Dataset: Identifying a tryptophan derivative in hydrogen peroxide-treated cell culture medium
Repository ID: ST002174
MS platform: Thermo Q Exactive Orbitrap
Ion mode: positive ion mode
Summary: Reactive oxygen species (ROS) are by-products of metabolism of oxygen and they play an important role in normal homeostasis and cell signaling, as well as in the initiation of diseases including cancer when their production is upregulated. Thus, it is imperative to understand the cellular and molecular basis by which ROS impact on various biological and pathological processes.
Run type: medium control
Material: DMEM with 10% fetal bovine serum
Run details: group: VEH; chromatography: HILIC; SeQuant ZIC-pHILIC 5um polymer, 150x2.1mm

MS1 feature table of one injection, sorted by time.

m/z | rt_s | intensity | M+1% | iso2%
239.9800 | 360 | 3.5e4 | - | -
212.1492 | 361 | 7.5e4 | - | -
306.1209 | 361 | 5.8e4 | - | -
220.0592 | 363 | 1.1e5 | 10 | -
81.0453 | 363 | 5.4e4 | - | -
264.0809 | 363 | 5.0e4 | - | -
268.0246 | 363 | 4.7e4 | - | -
246.1134 | 363 | 4.7e4 | - | -
261.1337 | 363 | 4.0e4 | - | -
97.0401 | 363 | 3.5e4 | - | -
133.9991 | 363 | 3.0e4 | - | -
90.0178 | 363 | 2.7e4 | - | -
166.9798 | 363 | 2.5e4 | - | -
400.8862 | 364 | 4.9e4 | - | -
184.0963 | 365 | 7.4e4 | - | -
134.0556 | 365 | 2.8e4 | - | -
202.1068 | 367 | 2.0e5 | - | -
225.0684 | 367 | 9.3e4 | - | -
324.0903 | 367 | 8.0e4 | - | -
291.2341 | 367 | 6.9e4 | - | -
305.2181 | 367 | 4.9e4 | - | -
258.0729 | 368 | 1.0e5 | - | -
230.2470 | 368 | 4.6e4 | - | -
209.1026 | 369 | 6.0e4 | - | -
182.0556 | 369 | 3.6e4 | - | -
243.1024 | 371 | 1.8e5 | 10 | -
120.1020 | 371 | 3.2e4 | - | -
346.0725 | 371 | 3.1e4 | - | -
198.0866 | 371 | 2.9e4 | - | -
160.0965 | 372 | 1.4e5 | 7 | -
220.1774 | 372 | 9.5e4 | - | -
212.1514 | 372 | 7.2e4 | - | -
276.1254 | 372 | 5.1e4 | - | -
178.0528 | 372 | 4.0e4 | - | -
280.1324 | 372 | 3.7e4 | - | -
132.0654 | 373 | 2.8e5 | - | -
136.0333 | 373 | 8.0e4 | - | -
144.0654 | 373 | 5.8e4 | - | -
396.9149 | 374 | 3.8e4 | 25 | -
90.0555 | 376 | 1.3e5 | - | -
158.1173 | 376 | 1.3e5 | - | -
212.1491 | 376 | 6.1e4 | - | -
239.1744 | 376 | 3.8e4 | - | -
182.0598 | 376 | 2.5e4 | - | -
137.0587 | 377 | 1.1e5 | - | -
290.1224 | 377 | 2.9e4 | - | -
237.0862 | 380 | 2.4e5 | 9 | -
136.0904 | 380 | 7.5e4 | - | -
328.1379 | 380 | 6.4e4 | 18 | -
219.0757 | 380 | 4.4e4 | - | -
238.0735 | 380 | 2.5e4 | - | -
73.0766 | 381 | 2.1e5 | - | -
137.9837 | 381 | 3.3e4 | - | -
154.0720 | 381 | 2.5e4 | - | -
103.0394 | 382 | 2.5e4 | - | -
192.0860 | 386 | 3.9e4 | - | -
218.1381 | 388 | 2.6e5 | 11 | 5
182.1019 | 388 | 1.7e5 | 5 | -
146.0810 | 388 | 1.0e5 | - | -
166.0722 | 388 | 6.8e4 | - | -
137.0457 | 388 | 4.3e4 | - | -
391.9594 | 388 | 3.5e4 | 25 | -
221.1479 | 388 | 3.1e4 | - | -
186.0756 | 388 | 2.5e4 | - | -
165.0755 | 389 | 1.0e5 | - | -
141.0507 | 389 | 7.0e4 | - | -
175.1073 | 389 | 2.5e4 | - | -
146.1173 | 391 | 7.1e4 | - | -
122.0064 | 391 | 3.3e4 | - | -
350.1199 | 391 | 2.7e4 | - | -
167.0922 | 392 | 3.0e5 | - | -
129.1045 | 392 | 1.2e5 | - | -
165.0859 | 392 | 3.9e4 | - | -
104.0531 | 392 | 2.5e4 | - | -
112.1123 | 394 | 2.5e4 | - | -
107.0494 | 396 | 6.9e4 | - | -
158.0809 | 396 | 5.9e4 | - | -
176.0914 | 396 | 4.5e4 | - | -
145.1333 | 398 | 1.1e5 | - | -
241.1537 | 398 | 1.1e5 | - | -
258.1691 | 398 | 5.6e4 | - | -
315.1573 | 398 | 3.0e4 | - | -
212.1498 | 399 | 1.3e5 | - | -
220.1551 | 399 | 4.6e4 | - | -
250.0417 | 399 | 4.6e4 | - | -
300.1196 | 399 | 4.5e4 | - | -
124.1119 | 399 | 3.2e4 | - | -
115.0505 | 399 | 2.9e4 | - | -
149.0594 | 401 | 2.9e5 | - | -
120.0564 | 401 | 2.1e5 | - | -
187.1435 | 401 | 4.3e4 | - | -
162.0759 | 402 | 1.5e5 | - | -
166.2037 | 402 | 1.3e5 | - | -
208.0632 | 402 | 6.9e4 | - | -
120.1532 | 402 | 5.3e4 | - | -
255.1442 | 402 | 4.7e4 | - | -
213.0930 | 402 | 4.4e4 | - | -
215.1383 | 402 | 4.1e4 | - | -
103.0735 | 402 | 3.9e4 | - | -
240.1415 | 402 | 3.3e4 | - | -
145.0134 | 402 | 2.9e4 | - | -
212.1512 | 404 | 1.9e5 | - | -
121.0778 | 404 | 8.9e4 | - | -
105.0426 | 404 | 5.3e4 | - | -
149.0820 | 404 | 5.0e4 | - | -
330.0585 | 404 | 4.2e4 | - | -
444.4033 | 404 | 4.0e4 | - | -
150.1122 | 404 | 3.1e4 | - | -
177.1185 | 404 | 2.9e4 | - | -
129.1317 | 405 | 1.1e5 | - | -
316.1355 | 405 | 7.0e4 | - | -
121.0649 | 405 | 5.2e4 | - | -
211.9257 | 405 | 5.2e4 | 65 | -
286.0851 | 405 | 4.9e4 | - | -
301.1708 | 405 | 4.5e4 | - | -
165.8270 | 405 | 4.3e4 | - | -
204.0415 | 405 | 4.1e4 | - | -
176.2416 | 405 | 4.1e4 | - | -
364.2679 | 405 | 4.0e4 | - | -
442.2057 | 405 | 3.6e4 | - | -
164.0825 | 405 | 2.9e4 | - | -
353.4263 | 405 | 2.6e4 | - | -
165.9689 | 406 | 2.9e5 | 8 | -
166.2017 | 406 | 2.3e5 | - | -
120.0089 | 406 | 1.3e5 | - | -
120.1520 | 406 | 1.0e5 | - | -
175.9854 | 406 | 9.5e4 | - | -
190.0493 | 406 | 9.3e4 | - | -
176.2395 | 406 | 7.5e4 | - | -
221.1164 | 406 | 7.0e4 | - | -
213.0936 | 406 | 5.9e4 | - | -
226.0232 | 406 | 5.2e4 | - | -
404.2166 | 406 | 5.1e4 | - | -
98.9846 | 406 | 4.2e4 | - | -
332.1675 | 406 | 4.0e4 | - | -
467.1871 | 406 | 3.9e4 | - | -
229.1539 | 406 | 3.4e4 | - | -
129.0244 | 406 | 3.3e4 | - | -
369.1106 | 406 | 3.0e4 | - | -
760.5820 | 406 | 2.8e4 | - | -
93.0407 | 406 | 2.6e4 | - | -
294.1535 | 407 | 3.5e5 | 15 | -
190.0856 | 407 | 2.2e5 | - | -
129.0782 | 407 | 1.6e5 | - | -
129.1307 | 407 | 1.5e5 | - | -
167.0505 | 407 | 1.2e5 | - | -
353.1459 | 407 | 7.0e4 | - | -
102.0467 | 407 | 6.7e4 | - | -
223.0333 | 407 | 6.4e4 | - | -
103.0734 | 407 | 5.3e4 | - | -
528.2396 | 407 | 5.2e4 | - | -
165.4942 | 407 | 4.3e4 | - | -
518.2122 | 407 | 4.3e4 | - | -
209.0679 | 407 | 3.9e4 | - | -
394.1600 | 407 | 3.8e4 | - | -
534.1900 | 407 | 3.6e4 | - | -
166.6804 | 407 | 3.6e4 | - | -
170.0959 | 407 | 3.5e4 | - | -
174.1123 | 407 | 3.3e4 | - | -
157.0783 | 407 | 3.1e4 | - | -
423.1815 | 407 | 2.7e4 | - | -
228.1223 | 407 | 2.7e4 | - | -
115.4045 | 407 | 2.6e4 | - | -
171.1377 | 407 | 2.5e4 | - | -
115.0868 | 409 | 2.8e5 | - | -
201.0515 | 409 | 2.3e5 | - | -
377.1727 | 409 | 2.3e5 | - | -
188.0312 | 409 | 2.2e5 | 9 | -
91.0547 | 409 | 2.1e5 | - | -
217.1393 | 409 | 1.5e5 | - | -
341.1547 | 409 | 1.4e5 | - | -
193.0941 | 409 | 1.3e5 | - | -
152.1072 | 409 | 1.0e5 | - | -
194.0838 | 409 | 1.0e5 | - | -
172.1156 | 409 | 1.0e5 | - | -
366.1300 | 409 | 6.9e4 | - | -
363.0879 | 409 | 6.4e4 | - | -
110.0779 | 409 | 4.5e4 | - | -
363.1729 | 409 | 4.4e4 | - | -
421.1363 | 409 | 4.4e4 | - | -
904.7787 | 409 | 4.0e4 | - | -
168.0683 | 409 | 3.6e4 | - | -
311.1340 | 409 | 3.4e4 | - | -
226.1944 | 409 | 3.3e4 | - | -
279.2517 | 409 | 3.1e4 | - | -
186.1846 | 409 | 3.1e4 | - | -
184.0728 | 409 | 3.0e4 | - | -
104.0618 | 409 | 2.9e4 | - | -
245.0152 | 409 | 2.8e4 | - | -
100.5301 | 409 | 2.6e4 | - | -
88.3571 | 409 | 2.5e4 | - | -
548.2947 | 409 | 2.5e4 | - | -
148.0390 | 410 | 2.3e5 | - | -
124.0852 | 410 | 2.3e5 | - | -
331.1638 | 410 | 1.7e5 | - | -
244.0626 | 410 | 1.5e5 | - | -
140.0791 | 410 | 1.5e5 | - | -
341.1911 | 410 | 1.3e5 | - | -
121.0778 | 410 | 1.3e5 | - | -
167.1276 | 410 | 1.1e5 | - | -
387.1999 | 410 | 8.4e4 | - | -
148.0754 | 410 | 7.1e4 | - | -
270.1077 | 410 | 6.5e4 | - | -
205.1178 | 410 | 5.6e4 | - | -
397.1096 | 410 | 5.0e4 | - | -
121.0596 | 410 | 4.4e4 | - | -
77.0388 | 410 | 4.0e4 | - | -
161.1070 | 410 | 3.6e4 | - | -
461.6185 | 410 | 3.4e4 | - | -
70.0657 | 410 | 3.4e4 | - | -
165.4989 | 410 | 2.9e4 | - | -
378.9041 | 410 | 2.8e4 | - | -
186.9368 | 410 | 2.8e4 | - | -
345.1530 | 410 | 2.7e4 | - | -
166.6753 | 410 | 2.7e4 | - | -
88.3563 | 410 | 2.6e4 | - | -
376.1569 | 410 | 2.5e4 | - | -
167.0835 | 411 | 3.1e5 | 13 | 37
198.0947 | 411 | 1.2e5 | - | -
158.0895 | 411 | 1.2e5 | - | -
93.0703 | 411 | 8.7e4 | - | -
98.0781 | 411 | 6.7e4 | - | -
105.0702 | 411 | 6.2e4 | - | -
182.0806 | 411 | 5.6e4 | - | -
121.1080 | 411 | 4.6e4 | - | -
251.1604 | 411 | 4.3e4 | - | -
407.1367 | 411 | 3.9e4 | - | -
379.1380 | 411 | 3.9e4 | - | -
628.3164 | 411 | 3.8e4 | - | -
544.2164 | 411 | 3.7e4 | - | -
154.0857 | 411 | 3.7e4 | - | -
384.0665 | 411 | 3.7e4 | - | -
461.6250 | 411 | 3.6e4 | - | -
280.1349 | 411 | 3.0e4 | - | -
371.3139 | 411 | 3.0e4 | - | -
221.0744 | 411 | 2.8e4 | - | -
327.0071 | 411 | 2.7e4 | - | -
127.0979 | 411 | 2.7e4 | - | -
102.0342 | 411 | 2.5e4 | - | -
291.6390 | 411 | 2.5e4 | - | -
114.0728 | 412 | 1.5e5 | - | -
175.1157 | 412 | 1.0e5 | - | -
174.1063 | 412 | 8.8e4 | - | -
214.0636 | 412 | 7.7e4 | - | -
199.1157 | 412 | 6.5e4 | - | -
245.0587 | 412 | 5.5e4 | - | -
124.0410 | 412 | 5.0e4 | - | -
227.0991 | 412 | 4.0e4 | - | -
378.1760 | 412 | 3.9e4 | - | -
140.0817 | 412 | 3.5e4 | - | -
108.0527 | 412 | 3.4e4 | - | -
620.2892 | 412 | 2.9e4 | - | -
353.4310 | 412 | 2.8e4 | - | -
226.1931 | 412 | 2.5e4 | - | -
91.0547 | 414 | 1.7e5 | - | -
204.1223 | 414 | 1.1e5 | - | -
276.1431 | 414 | 8.8e4 | - | -
118.0685 | 414 | 3.7e4 | - | -
212.1493 | 415 | 1.8e5 | - | -
220.0765 | 415 | 1.4e5 | - | -
126.0661 | 415 | 9.2e4 | - | -
115.0585 | 415 | 6.1e4 | - | -
236.0720 | 415 | 5.5e4 | - | -
254.0898 | 415 | 4.9e4 | - | -
120.1043 | 416 | 3.2e5 | - | -
137.0456 | 416 | 1.0e5 | - | -
116.0619 | 416 | 5.5e4 | - | -
284.1245 | 416 | 4.6e4 | - | -
304.2470 | 416 | 3.7e4 | - | -
269.0736 | 416 | 3.5e4 | - | -
164.0374 | 416 | 3.2e4 | - | -
130.1589 | 416 | 2.8e4 | - | -
167.1061 | 416 | 2.5e4 | - | -
163.0976 | 416 | 2.5e4 | - | -
120.0661 | 417 | 5.7e4 | - | -
573.1724 | 417 | 4.7e4 | - | -
114.0665 | 417 | 3.6e4 | - | -
208.1187 | 419 | 1.2e5 | - | -
153.0705 | 419 | 2.5e4 | - | -
229.1005 | 420 | 2.9e4 | - | -
114.0552 | 421 | 2.8e5 | - | -
117.0652 | 421 | 2.0e5 | - | -
166.1256 | 421 | 1.7e5 | - | -
73.0766 | 421 | 1.4e5 | - | -
174.0756 | 421 | 9.1e4 | - | -
228.0969 | 421 | 8.2e4 | - | -
124.0412 | 421 | 3.6e4 | - | -
168.0442 | 421 | 2.6e4 | - | -
85.0766 | 421 | 2.5e4 | - | -
231.1071 | 422 | 7.6e4 | - | -
144.9272 | 424 | 2.5e4 | - | -
112.0508 | 425 | 2.6e5 | - | -
128.9535 | 425 | 2.4e5 | - | -
113.0541 | 425 | 1.0e5 | - | -
114.0574 | 425 | 9.4e4 | - | -
125.0379 | 425 | 4.6e4 | - | -
105.0743 | 425 | 4.4e4 | - | -
122.0064 | 425 | 3.3e4 | - | -
391.9594 | 425 | 2.6e4 | - | -
137.9837 | 426 | 2.7e4 | - | -
396.9149 | 426 | 2.5e4 | - | -
203.0807 | 428 | 5.3e4 | - | -
132.0736 | 429 | 2.8e5 | - | -
124.0870 | 429 | 2.6e5 | - | -
166.9797 | 429 | 2.9e4 | - | -
127.0614 | 429 | 2.5e4 | - | -
86.1111 | 432 | 2.5e5 | - | -
251.0669 | 432 | 3.5e4 | - | -
235.0893 | 432 | 3.4e4 | - | -
110.0352 | 432 | 2.7e4 | - | -
282.2164 | 432 | 2.6e4 | - | -
221.0912 | 433 | 2.0e5 | 17 | -
183.0870 | 433 | 1.0e5 | - | -
140.0814 | 433 | 6.2e4 | - | -
216.0574 | 433 | 4.9e4 | - | -
124.0412 | 433 | 4.3e4 | - | -
137.0821 | 433 | 3.6e4 | - | -
87.0558 | 433 | 3.2e4 | - | -
128.0820 | 433 | 2.6e4 | - | -
212.0397 | 434 | 1.4e5 | - | -
132.0722 | 434 | 9.7e4 | - | -
188.1274 | 436 | 2.0e5 | - | -
212.1507 | 436 | 1.7e5 | - | -
177.0874 | 436 | 1.6e5 | - | -
246.0952 | 436 | 1.1e5 | - | -
194.0838 | 436 | 9.9e4 | - | -
329.1411 | 436 | 4.4e4 | - | -
135.1165 | 436 | 4.1e4 | - | -
131.6818 | 436 | 3.6e4 | - | -
143.0394 | 436 | 2.5e4 | - | -
176.0652 | 437 | 3.0e5 | - | -
139.1490 | 437 | 2.6e5 | - | -
132.0187 | 437 | 2.4e5 | - | -
168.0763 | 437 | 1.9e5 | - | -
144.1016 | 437 | 8.4e4 | - | -
86.0532 | 437 | 6.0e4 | - | -
285.2161 | 437 | 5.2e4 | - | -
213.0934 | 437 | 5.1e4 | - | -
387.1523 | 437 | 3.7e4 | - | -
303.5224 | 437 | 3.1e4 | - | -
193.0682 | 437 | 2.9e4 | - | -
161.1005 | 437 | 2.9e4 | - | -
139.0892 | 438 | 3.3e5 | - | -
154.0833 | 438 | 1.2e5 | - | -
87.0939 | 438 | 1.0e5 | - | -
252.1008 | 438 | 7.9e4 | - | -
183.0823 | 438 | 5.6e4 | - | -
355.2075 | 438 | 4.6e4 | - | -
156.0763 | 438 | 4.5e4 | - | -
432.2365 | 438 | 3.9e4 | - | -
87.1031 | 438 | 3.5e4 | - | -
292.1945 | 438 | 3.2e4 | - | -
438.2412 | 438 | 2.9e4 | - | -
364.1505 | 438 | 2.8e4 | - | -
163.0860 | 438 | 2.7e4 | - | -
349.1859 | 438 | 2.7e4 | - | -
209.0365 | 438 | 2.5e4 | - | -
212.0376 | 440 | 1.8e5 | - | -
132.2115 | 440 | 7.0e4 | - | -
131.9940 | 440 | 3.8e4 | - | -
293.1273 | 440 | 3.7e4 | - | -
132.2080 | 440 | 3.4e4 | - | -
131.9954 | 440 | 3.3e4 | - | -
253.0549 | 440 | 3.3e4 | - | -
209.1533 | 440 | 3.2e4 | - | -
134.1021 | 440 | 3.1e4 | - | -
221.0339 | 440 | 3.1e4 | - | -
157.0781 | 440 | 2.5e4 | - | -
231.0731 | 441 | 2.6e5 | 13 | -
132.0190 | 441 | 2.1e5 | - | -
94.0655 | 441 | 1.4e5 | - | -
178.1067 | 441 | 1.2e5 | - | -
180.1449 | 441 | 8.2e4 | - | -
416.2592 | 441 | 6.5e4 | 32 | -
206.1289 | 441 | 4.9e4 | - | -
326.1910 | 441 | 4.7e4 | - | -
217.0957 | 441 | 3.8e4 | - | -
137.1121 | 441 | 3.5e4 | - | -
138.1218 | 441 | 3.5e4 | - | -
285.1773 | 442 | 9.1e4 | - | -
92.0944 | 442 | 9.0e4 | - | -
240.2059 | 442 | 8.7e4 | - | -
140.1249 | 442 | 7.6e4 | - | -
263.1954 | 442 | 7.2e4 | - | -
342.1686 | 442 | 5.8e4 | - | -
146.0596 | 442 | 3.9e4 | - | -
461.6210 | 442 | 2.9e4 | - | -
217.0675 | 442 | 2.8e4 | - | -
173.1279 | 444 | 2.6e5 | 12 | -
136.0753 | 444 | 1.2e5 | - | -
423.2761 | 444 | 3.1e4 | - | -
904.7818 | 444 | 3.1e4 | - | -
165.0675 | 444 | 3.0e4 | - | -
243.1407 | 444 | 2.6e4 | - | -
86.0821 | 445 | 3.5e5 | 6 | -
139.1479 | 445 | 3.0e5 | - | -
192.0648 | 445 | 2.8e5 | - | -
139.0882 | 445 | 2.4e5 | - | -
130.9669 | 445 | 4.8e4 | - | -
131.6820 | 445 | 4.7e4 | - | -
